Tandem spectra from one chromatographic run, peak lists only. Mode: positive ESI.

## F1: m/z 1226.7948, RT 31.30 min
691.3962 15
709.4085 12
747.5119 22
765.5270 17
803.5582 35
819.5541 35
859.6384 16
875.5305 42
915.6072 19
931.7029 25
967.6030 31
984.6181 15
985.5184 659
1023.6338 44
1041.5844 999
1042.6890 14
1061.7130 16
1079.6104 68
1097.6198 564
1098.3234 25
1135.6887 28
1153.0522 14
1153.7487 131
1191.8007 18
1209.9377 13

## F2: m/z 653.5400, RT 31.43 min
145.0825 60
157.0718 71
159.0499 77
161.0246 55
171.0479 82
173.0860 71
185.0651 102
197.1253 65
199.0458 79
201.0939 87
213.0965 90
267.2172 116
295.1757 81
313.1649 91
341.2599 470
342.2222 121
367.3066 179
369.2339 349
515.2903 67
517.3407 62
533.3029 169
541.2749 80
579.4765 71
597.3516 999
598.3115 241
635.4653 554
636.4216 156
653.5496 822

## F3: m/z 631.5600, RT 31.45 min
163.0697 35
175.0916 35
191.2258 48
249.1660 33
265.2083 96
267.2141 100
271.2635 31
272.1868 33
273.2335 98
289.2834 38
290.2310 36
291.2182 118
293.2403 97
321.2760 32
341.2771 836
342.2628 263
343.2692 120
345.2395 82
346.2492 103
347.2488 220
349.2668 55
475.3379 32
557.5632 87
575.3906 137
612.7396 35
613.5187 160
614.3890 51
631.5652 999

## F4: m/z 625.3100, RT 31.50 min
249.2409 14
267.2270 244
268.2415 97
269.2293 131
285.2772 11
322.0272 59
323.0010 45
324.0172 136
339.2742 280
341.2754 137
512.3684 23
513.3181 23
517.4571 16
533.3743 15
567.3588 16
568.3715 167
569.3685 354
578.4751 33
579.5549 31
591.4890 16
606.9177 57
608.2090 999
609.1369 10

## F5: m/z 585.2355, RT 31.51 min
211.1507 124
269.1776 16
270.2585 16
297.1998 15
298.2560 22
323.2585 12
325.3184 10
340.0590 97
341.3367 44
473.2602 90
528.5074 31
529.3541 999
566.5281 35
568.0859 611
568.7610 12

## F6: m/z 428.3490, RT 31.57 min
185.0995 12
242.9879 122
270.2036 42
288.2743 176
297.7572 34
299.0367 712
309.3324 21
311.2677 74
316.2927 29
318.9128 23
341.0090 33
353.6519 57
355.0139 999
355.6995 16
372.3054 24
411.3057 137

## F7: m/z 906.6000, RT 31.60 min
522.3281 75
607.6053 72
616.3291 62
624.6536 82
627.6262 73
628.6209 77
633.5048 96
645.5670 79
646.5392 999
678.0694 72
688.5419 120
707.6523 99
721.7327 97
808.9625 80
819.6360 63
831.6890 115
835.5275 84
846.4095 142
847.5450 93
852.5654 107
860.5974 71
870.6434 66
877.7751 70
878.8583 61
880.8488 75
884.3199 100
888.6005 827
889.6899 139

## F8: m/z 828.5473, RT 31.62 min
184.0157 816
185.1273 12
221.9868 24
223.9318 14
508.3887 21
526.3218 12
544.3186 17
627.5522 51
628.5829 122
629.5610 999
630.4258 15
642.5721 12
643.5914 225
687.6342 19
688.6070 13
726.6060 41
727.5831 21
728.5708 14
729.6824 13
730.7049 16
741.6025 28
748.4198 12
769.5427 11
792.6234 17
794.6398 18
809.5818 38
810.6134 242
811.5143 18

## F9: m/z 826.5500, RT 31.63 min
91.0535 13
93.0693 11
95.0848 30
97.1005 15
102.0542 41
104.1062 12
105.0692 13
109.1004 20
119.0846 23
120.9650 37
121.1001 13
123.1157 13
124.0358 31
124.9991 11
131.0846 11
132.1373 17
133.1001 16
184.0718 999
185.0755 37
203.1776 28
207.9964 13
222.0120 190
269.2251 12
341.3019 183
388.2787 11
395.3126 13
605.5450 66
627.5286 150

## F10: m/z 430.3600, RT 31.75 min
244.1511 11
245.1171 11
298.2794 19
300.2363 93
301.1499 78
311.2791 999
312.3138 20
318.9193 55
320.8913 110
341.0170 17
342.0266 47
343.0090 18
355.6542 37
356.3929 87
357.1907 154
374.3203 12
412.3688 75
413.2080 82
430.3611 72

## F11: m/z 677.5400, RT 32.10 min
184.0720 999
185.0756 280
186.0764 135
355.2474 13

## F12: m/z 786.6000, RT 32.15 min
184.0387 999
475.3751 11
476.4010 10
504.3265 20
520.3946 13
522.3766 41
601.5649 204
603.6224 12
629.4371 11
632.6000 27
645.5387 116
727.5682 25
743.5374 10
767.8035 24
768.6132 335
769.5587 33

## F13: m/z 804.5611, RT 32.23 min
183.9995 214
605.5584 999
606.4334 20
619.5728 111
786.6050 33

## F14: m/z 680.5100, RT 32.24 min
124.9990 39
184.0720 999
185.0755 280
186.0762 128
262.2505 17

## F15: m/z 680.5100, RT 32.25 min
184.0253 999
185.0061 291
186.0143 114
262.2252 12
469.3334 12
500.5254 14
623.3585 13
624.3984 71
662.4919 24
663.4959 10

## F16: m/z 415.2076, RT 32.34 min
91.0648 30
117.0510 14
119.0461 999
126.9637 70
133.0162 53
144.9289 13
151.0349 20
217.0804 13
247.0372 29
259.0933 20
277.0750 74
279.0868 38
295.0789 278
298.2856 15
359.2284 13
397.2528 41

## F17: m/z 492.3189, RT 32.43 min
236.2454 12
252.1496 25
254.3169 17
264.1933 14
280.2180 27
286.2053 18
435.2758 12
436.2588 58
437.1952 34
445.4231 10
474.4813 999
475.3045 200

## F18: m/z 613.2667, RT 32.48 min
221.2216 11
239.1870 412
339.9925 163
557.4122 11
594.7541 23
596.2112 999

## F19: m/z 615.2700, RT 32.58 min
239.1867 272
240.1801 69
241.2091 77
340.0836 36
341.0823 54
341.9729 115
596.5970 35
597.6100 133
598.2346 999
607.1007 13

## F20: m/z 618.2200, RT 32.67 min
240.1943 61
242.2374 63
253.2277 53
259.1664 60
277.2877 165
279.2035 121
280.1748 168
333.2632 99
334.1966 65
335.3109 76
339.2527 103
341.2819 999
342.2884 293
343.1841 55
475.3533 56
477.4373 88
543.6059 74
555.4487 52
558.4361 105
561.2987 178
562.4232 827
573.4235 66
582.5348 165
583.4468 69
599.4857 487
600.5493 820
601.4210 643
609.0944 100

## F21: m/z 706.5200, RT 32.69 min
184.0134 999
185.0100 236
186.0158 101
331.3052 28
339.9878 155
349.3273 107
468.1108 11
482.0772 16
496.1965 22
510.1458 33
524.2466 24
538.1426 45
552.1765 43
566.2102 39
580.2427 45
594.2465 46
608.2341 39
622.2563 35
636.2786 32
650.3893 66
688.4551 22

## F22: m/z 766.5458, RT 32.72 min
184.0162 999
184.9228 33
267.2668 14
341.3548 15
364.2381 46
375.2512 20
377.2432 35
390.2933 16
392.3365 16
403.2812 107
406.3536 37
482.3948 13
526.4301 14
581.5118 43
583.4404 20
607.5817 21
624.7634 12
625.5596 620
626.4747 19
629.6700 14
668.4838 58
679.4546 54
705.7031 15
706.5197 85
707.5103 37
731.5164 15
748.5101 214
749.5155 227

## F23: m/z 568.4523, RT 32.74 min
281.2278 15
297.1356 56
298.3029 999
299.3016 41
316.2727 27
358.2141 12
368.3498 10
456.2071 10
496.3097 22
511.3079 62
512.2921 458
513.3038 14
550.4514 89
551.4221 25

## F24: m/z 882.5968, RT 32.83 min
184.0422 71
282.9942 229
286.9266 46
341.2076 49
556.4814 48
578.2014 60
600.6534 118
621.5504 258
622.5663 999
623.5472 133
627.5381 54
683.7012 247
697.6795 115
701.5427 69
715.8710 48
720.6315 60
724.1969 53
793.9446 58
795.5671 309
808.7089 56
822.5982 50
824.7171 61
836.6053 56
846.6858 95
848.7452 67
864.6204 756
865.6370 168
873.7700 55

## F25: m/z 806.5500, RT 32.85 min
183.9971 999
184.9949 192
185.9910 51
480.3627 11
535.4691 15
537.3662 11
605.5757 76
606.5804 144
607.5850 543
619.4532 15
620.5975 17
621.5475 144
650.4625 13
652.5589 26
661.4868 10
665.5710 26
719.4721 15
747.5432 11
787.7391 18
788.6069 150
789.7018 17

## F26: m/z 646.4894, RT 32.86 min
132.0617 30
183.9987 24
233.0991 15
270.2766 10
337.2356 28
341.2030 11
476.3685 11
479.3210 11
534.6654 10
535.3105 96
548.5657 11
573.5535 14
582.5874 15
590.4405 29
591.3629 999
591.9868 40
600.5013 53
610.6349 10
611.3994 14
628.5138 114
629.4594 52
637.6472 36
646.4894 125

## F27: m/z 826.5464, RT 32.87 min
91.0533 19
93.0696 16
95.0848 44
97.1004 26
102.0542 90
109.1003 39
119.0847 36
120.9650 40
123.1158 17
124.0362 30
124.9986 18
131.0839 19
132.1373 28
133.0998 33
146.9803 22
155.0093 15
157.0999 15
184.0718 999
185.0749 31
203.1779 47
207.9966 21
222.0117 174
267.2639 15
341.3018 293
395.3112 19
605.5452 59
627.5285 179
643.4648 67

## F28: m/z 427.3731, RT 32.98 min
111.0276 11
128.9768 41
185.0481 443
185.7972 11
203.0384 149
269.1473 354
270.2291 10
287.1853 49
297.1294 267
315.1936 999
341.1915 15
371.2100 25
409.3026 23

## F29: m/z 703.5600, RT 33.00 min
184.0221 999
185.0092 284
186.0932 98
685.6290 177

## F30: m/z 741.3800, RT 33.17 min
184.0244 55
185.1473 14
265.2722 22
365.3976 26
366.4433 12
367.4075 21
377.2544 24
378.3695 29
421.2943 18
599.5933 17
600.5289 244
604.6870 26
605.6346 36
617.5029 21
678.3774 50
681.6047 13
682.5554 66
685.4688 11
722.8380 23
724.2774 999
725.2503 15

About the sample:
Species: Homo sapiens
Instrument: LTQ Orbitrap Velos
Preparation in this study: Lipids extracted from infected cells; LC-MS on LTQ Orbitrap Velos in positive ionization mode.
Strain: 2B4
Dose: MOI 5
Method: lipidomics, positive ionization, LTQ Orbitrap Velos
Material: cells
Time: 24 h post-infection
Treatment: icSARS-CoV infection
Study: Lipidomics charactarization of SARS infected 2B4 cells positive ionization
